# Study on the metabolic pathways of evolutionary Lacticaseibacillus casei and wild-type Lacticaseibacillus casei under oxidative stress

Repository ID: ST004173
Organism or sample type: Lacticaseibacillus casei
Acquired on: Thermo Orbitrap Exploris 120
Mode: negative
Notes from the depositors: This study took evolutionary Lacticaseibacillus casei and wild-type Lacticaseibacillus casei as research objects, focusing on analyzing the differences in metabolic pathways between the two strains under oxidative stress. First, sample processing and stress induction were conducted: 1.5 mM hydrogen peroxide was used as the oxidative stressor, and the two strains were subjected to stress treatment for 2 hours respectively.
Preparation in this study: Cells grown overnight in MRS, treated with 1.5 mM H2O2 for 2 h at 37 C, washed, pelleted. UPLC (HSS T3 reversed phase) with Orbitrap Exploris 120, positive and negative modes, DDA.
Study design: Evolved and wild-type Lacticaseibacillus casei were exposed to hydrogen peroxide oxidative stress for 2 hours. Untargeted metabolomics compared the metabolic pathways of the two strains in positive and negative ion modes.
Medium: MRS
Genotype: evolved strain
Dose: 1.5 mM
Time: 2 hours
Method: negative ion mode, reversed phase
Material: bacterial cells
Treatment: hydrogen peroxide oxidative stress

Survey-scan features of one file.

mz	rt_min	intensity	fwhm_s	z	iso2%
423.1522	1.81	9.3e5	3	1	-
296.1001	1.81	7.5e5	4	-	-
112.9858	1.81	6.4e5	2	-	-
360.1411	1.82	4.8e5	4	1	-
265.1195	1.82	8.7e5	3	1	-
361.1728	1.83	5.3e5	3	-	-
316.1879	1.83	4.5e5	3	-	-
416.1788	1.84	5.0e5	4	1	-
190.9285	1.84	2.1e6	47	-	-
331.1623	1.84	5.9e5	4	1	-
359.1572	1.84	4.2e5	7	1	-
309.1095	1.85	5.4e5	3	-	-
290.1148	1.86	1.4e6	4	-	-
157.0620	1.86	5.7e5	4	-	-
957.4290	1.86	4.1e5	9	1	16
345.1779	1.86	2.6e6	4	1	-
332.1465	1.86	5.5e5	3	1	-
96.9696	1.87	2.2e6	6	-	-
115.0401	1.87	8.4e5	3	-	-
241.0832	1.88	6.8e5	6	1	-
728.3231	1.88	4.3e5	12	1	-
274.1410	1.89	1.6e6	3	1	-
327.1676	1.90	1.8e6	8	-	-
608.2691	1.90	1.1e6	25	-	-
119.0350	1.90	9.5e5	7	-	-
295.0938	1.90	7.2e5	4	-	-
279.0988	1.91	2.0e6	3	1	-
301.1519	1.91	6.2e5	6	1	-
288.1567	1.92	1.5e6	4	1	-
281.0894	1.92	7.1e5	5	1	-
115.0401	1.93	7.6e5	2	-	-
415.2312	1.93	7.5e5	3	1	-
117.0194	1.93	1.1e6	2	-	-
258.1461	1.94	2.5e6	3	1	-
96.9697	1.94	2.0e6	51	-	-
146.9387	1.94	1.5e6	45	-	-
102.9488	1.94	4.5e5	45	-	-
198.9365	1.95	1.3e6	47	-	-
429.1453	1.95	4.4e5	8	-	-
364.1991	1.96	2.3e6	11	1	3
346.1621	1.96	1.4e6	3	1	-
199.8051	1.96	5.1e5	16	-	-
117.0194	1.97	1.1e6	2	-	-
302.1361	1.97	9.2e5	3	1	-
207.9313	1.97	4.6e5	43	-	-
160.8421	1.98	2.4e6	23	-	-
497.2370	1.98	1.0e6	7	-	-
119.0351	1.98	8.8e5	2	-	-
162.8392	1.98	2.4e6	23	-	-
197.8081	1.98	1.0e6	18	-	-
164.8362	1.98	7.7e5	23	-	-
276.0993	1.99	1.9e6	5	1	-
195.8110	1.99	8.0e5	16	-	-
452.1789	1.99	6.5e5	14	1	-
312.0760	1.99	4.5e5	5	-	-
332.1830	2.00	6.4e5	3	1	-
249.0884	2.00	5.3e5	4	-	-
235.9262	2.00	1.1e6	41	-	-
357.2145	2.00	8.0e5	3	1	-
122.0248	2.00	5.0e5	33	-	-
601.2422	2.01	6.2e5	6	-	-
244.1305	2.03	2.9e6	3	1	-
277.1196	2.03	2.5e6	3	1	-
286.1775	2.04	1.6e6	4	-	-
322.1542	2.04	6.6e5	3	1	32
280.1074	2.04	4.1e5	3	-	-
332.1466	2.04	1.7e6	4	1	15
566.2587	2.04	1.0e6	10	1	-
440.1790	2.04	6.5e5	8	1	-
315.1674	2.04	5.7e5	4	-	-
360.1777	2.05	3.4e6	3	1	-
373.1730	2.05	1.2e6	6	1	-
345.1780	2.05	8.1e5	5	1	-
316.1517	2.05	2.9e6	3	1	4
188.0566	2.05	1.5e6	5	1	-
91.0037	2.05	1.4e6	8	-	-
653.2567	2.05	6.7e5	3	1	-
428.2153	2.05	5.8e5	3	-	-
308.1254	2.05	4.7e5	3	-	-
117.0194	2.06	1.2e6	2	-	-
937.4512	2.06	9.5e5	4	1	16
324.1334	2.06	9.0e5	2	1	-
389.1203	2.06	8.6e5	5	1	-
115.0402	2.06	7.8e5	8	-	-
358.0924	2.06	5.9e5	5	-	-
338.1360	2.06	5.4e5	5	-	-
372.1888	2.06	8.9e5	2	1	-
111.0088	2.06	7.7e5	3	-	-
545.1229	2.06	7.7e5	5	1	-
105.0194	2.06	5.8e5	8	-	-
627.2754	2.06	5.4e5	9	-	-
314.1724	2.06	5.3e5	5	-	-
278.1037	2.06	5.0e5	4	-	-
88.9881	2.07	3.5e6	21	-	-
217.1195	2.07	3.4e6	2	1	-
101.0245	2.07	2.9e6	2	-	-
416.0208	2.07	8.6e5	6	-	-
299.9734	2.07	1.8e6	6	1	32
419.0468	2.07	1.4e6	5	1	36
554.2586	2.07	1.1e6	6	1	-
712.2210	2.07	1.0e6	3	1	13
474.0736	2.07	8.3e5	5	-	-
180.0668	2.07	7.7e5	3	1	-
214.0723	2.07	5.4e5	4	-	-
377.1932	2.07	4.9e5	5	-	-
116.0354	2.07	4.8e5	34	-	-
279.0569	2.07	4.8e5	4	-	-
196.0617	2.07	4.4e5	3	-	-
346.1620	2.08	2.3e6	4	-	-
344.1351	2.08	1.7e6	3	1	-
302.1360	2.08	1.7e6	3	1	-
593.1472	2.08	1.2e6	4	1	9
119.0351	2.08	1.0e6	9	-	-
437.0836	2.08	9.8e5	4	-	-
287.0887	2.08	9.8e5	4	1	-
213.1246	2.08	9.0e5	6	-	-
548.1494	2.08	8.1e5	4	1	17
112.9857	2.08	7.6e5	14	-	-
115.0401	2.08	7.5e5	23	-	-
301.1520	2.08	6.9e5	4	-	-
403.1839	2.08	6.6e5	3	1	-
509.2370	2.08	1.8e6	10	-	-
352.1644	2.08	8.3e5	4	1	43
241.0832	2.08	7.1e5	4	-	-
336.1567	2.08	5.8e5	3	-	-
232.0593	2.08	5.6e5	5	-	-
343.1986	2.08	4.9e5	3	-	-
342.1672	2.08	4.4e5	4	-	-
277.0599	2.09	1.2e6	4	1	-
406.1832	2.09	6.0e5	4	1	-
488.2003	2.09	4.4e5	5	1	-
274.1410	2.09	2.7e6	3	1	-
113.0245	2.09	1.3e6	76	-	-
341.1467	2.09	8.3e5	4	-	-
427.0803	2.09	4.3e5	4	1	-
188.0930	2.10	7.9e5	4	-	-
428.0679	2.10	5.6e5	6	-	-
298.1064	2.10	5.5e5	3	-	-
302.1724	2.10	2.7e6	3	1	-
318.0100	2.10	1.1e6	6	1	-
510.2403	2.10	4.5e5	11	-	-
101.0245	2.10	2.7e6	21	-	-
616.2591	2.10	7.0e5	6	-	-
96.9601	2.11	2.7e6	4	-	-
289.9447	2.11	1.6e6	6	1	56
471.2213	2.11	1.3e6	8	-	-
187.1089	2.13	4.7e5	6	-	-
117.0194	2.14	1.1e6	3	-	-
359.1573	2.14	9.8e5	6	1	-
343.0784	2.15	4.6e5	7	-	-
129.0558	2.15	1.4e6	206	-	-
374.1571	2.16	6.0e5	5	1	-
694.2800	2.16	6.0e5	7	-	-
626.2434	2.18	9.2e5	8	-	-
235.0726	2.20	1.3e6	4	1	-
96.9601	2.20	2.6e6	5	-	-
91.0037	2.20	1.3e6	31	-	-
270.1098	2.20	4.9e5	5	1	-
258.1461	2.22	8.2e5	4	1	-
288.1567	2.23	2.1e6	4	1	-
301.1519	2.23	8.2e5	4	1	-
645.2566	2.23	4.3e5	8	1	-
117.0194	2.24	9.3e5	2	1	-
248.0333	2.24	8.6e5	4	1	30
212.0566	2.24	2.2e6	4	1	-
387.1887	2.25	4.5e5	4	-	-
117.0194	2.27	9.5e5	2	-	-
71.0140	2.27	5.7e5	2	-	-
244.1305	2.28	2.3e6	4	1	-
201.1246	2.28	6.4e5	4	1	-
119.0351	2.28	8.7e5	4	-	-
198.9365	2.30	1.5e6	39	-	-
187.8612	2.30	4.5e5	32	-	-
332.1466	2.31	2.5e6	4	1	3
213.0883	2.31	9.5e5	4	1	-
296.1255	2.31	6.4e5	9	1	-
112.9857	2.32	6.9e5	10	-	-
284.1619	2.32	5.9e5	6	1	-
190.9286	2.32	2.0e6	38	-	-
122.0248	2.33	4.3e5	2	-	-
96.9602	2.33	2.2e6	5	-	-
346.1620	2.33	2.0e6	4	-	-
146.9387	2.33	1.5e6	38	-	-
467.1905	2.33	1.0e6	8	1	-
160.8422	2.34	3.0e6	34	-	-
162.8392	2.34	2.9e6	34	-	-
119.0350	2.35	7.0e5	2	-	-
467.2258	2.36	6.6e5	6	-	-
207.9313	2.36	4.6e5	44	-	-
277.0832	2.36	2.5e6	5	1	-
388.1724	2.36	1.1e6	4	1	-
288.1568	2.36	1.1e6	4	1	-
164.8363	2.37	9.1e5	34	-	-
102.9489	2.37	4.4e5	17	-	-
117.0194	2.37	9.4e5	6	-	-
222.0774	2.38	1.8e6	6	1	-
371.1938	2.39	5.8e5	5	1	-
302.1361	2.40	7.3e5	4	1	-
119.0351	2.42	7.1e5	3	-	-
430.1948	2.42	9.3e5	5	1	-
